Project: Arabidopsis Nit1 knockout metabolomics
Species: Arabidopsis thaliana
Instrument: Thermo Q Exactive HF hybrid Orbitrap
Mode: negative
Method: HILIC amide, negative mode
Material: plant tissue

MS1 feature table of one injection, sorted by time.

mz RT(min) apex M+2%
191.797 6.22 7.4e5 -
80.964 6.22 6.5e5 -
196.339 6.22 5.7e5 -
93.971 6.22 1.5e6 -
122.975 6.22 1.0e6 -
193.306 6.23 4.2e6 -
194.795 6.23 3.9e6 -
97.276 6.24 3.5e6 -
190.788 6.24 3.5e6 -
193.309 6.24 3.2e6 -
197.393 6.24 3.2e6 -
533.145 6.24 2.1e6 -
97.278 6.24 1.6e6 -
81.952 6.25 1.0e6 -
528.176 6.25 3.6e5 -
197.056 6.26 1.5e6 -
106.980 6.26 9.6e5 -
562.164 6.27 3.5e5 -
374.113 6.27 4.5e6 -
293.975 6.27 2.5e6 -
365.124 6.27 1.4e6 -
100.932 6.27 7.2e5 -
384.061 6.27 6.6e5 -
197.391 6.28 8.4e5 -
560.181 6.28 4.3e5 -
432.155 6.29 3.7e6 -
100.932 6.29 1.2e6 -
540.140 6.29 5.6e5 -
530.083 6.29 4.4e5 -
223.025 6.30 1.5e6 -
374.077 6.30 1.2e6 -
389.093 6.30 9.0e5 -
375.116 6.30 5.9e5 -
96.519 6.30 4.2e5 -
300.094 6.30 5.9e5 -
302.052 6.30 3.5e5 -
506.120 6.31 7.4e5 -
473.203 6.31 4.6e5 -
91.002 6.32 1.9e6 -
427.062 6.32 5.2e5 -
523.161 6.33 3.4e6 6
411.088 6.33 1.6e6 15
115.920 6.33 3.5e5 -
340.076 6.34 1.4e6 -
133.050 6.34 1.3e6 -
129.018 6.34 1.1e6 -
231.932 6.34 1.0e6 -
615.247 6.34 6.2e5 -
224.064 6.34 5.1e5 -
200.056 6.34 4.7e5 -
166.050 6.34 4.3e5 -
404.087 6.34 3.9e5 -
693.220 6.34 9.4e5 -
531.100 6.34 7.3e5 -
544.168 6.34 6.1e5 -
99.008 6.34 5.5e5 -
242.052 6.34 4.5e5 -
663.209 6.35 4.0e6 10
514.157 6.35 2.1e6 -
468.151 6.35 8.0e5 -
214.880 6.35 4.8e5 -
71.012 6.35 3.2e5 -
89.023 6.36 3.4e5 -
356.102 6.37 9.0e5 -
471.187 6.37 3.8e5 -
189.030 6.37 3.4e5 -
666.245 6.37 1.8e6 -
427.198 6.37 1.0e6 -
473.203 6.37 5.5e5 -
139.984 6.37 4.5e5 -
682.240 6.39 4.4e5 -
262.037 6.39 3.1e5 -
99.044 6.40 7.5e5 -
481.060 6.40 6.2e5 -
475.219 6.40 5.4e5 -
668.261 6.40 3.9e5 -
617.263 6.40 2.3e6 9
812.320 6.40 1.0e6 17
353.109 6.40 3.8e5 -
423.094 6.41 1.7e6 -
335.135 6.41 1.3e6 -
145.991 6.41 8.3e5 -
528.176 6.41 8.1e5 -
223.097 6.41 7.5e5 -
89.023 6.41 4.3e5 -
179.107 6.41 3.9e5 -
71.012 6.41 3.3e5 -
179.055 6.41 3.2e5 -
396.115 6.41 3.2e5 -
212.075 6.42 2.8e6 -
99.044 6.44 9.9e5 -
228.037 6.44 8.0e5 -
258.062 6.44 7.2e5 -
101.023 6.44 5.5e5 -
327.130 6.44 4.6e5 -
429.213 6.44 3.1e5 -
128.034 6.44 4.2e6 -
609.147 6.44 9.5e5 8
804.205 6.44 8.8e5 13
323.135 6.44 5.7e5 -
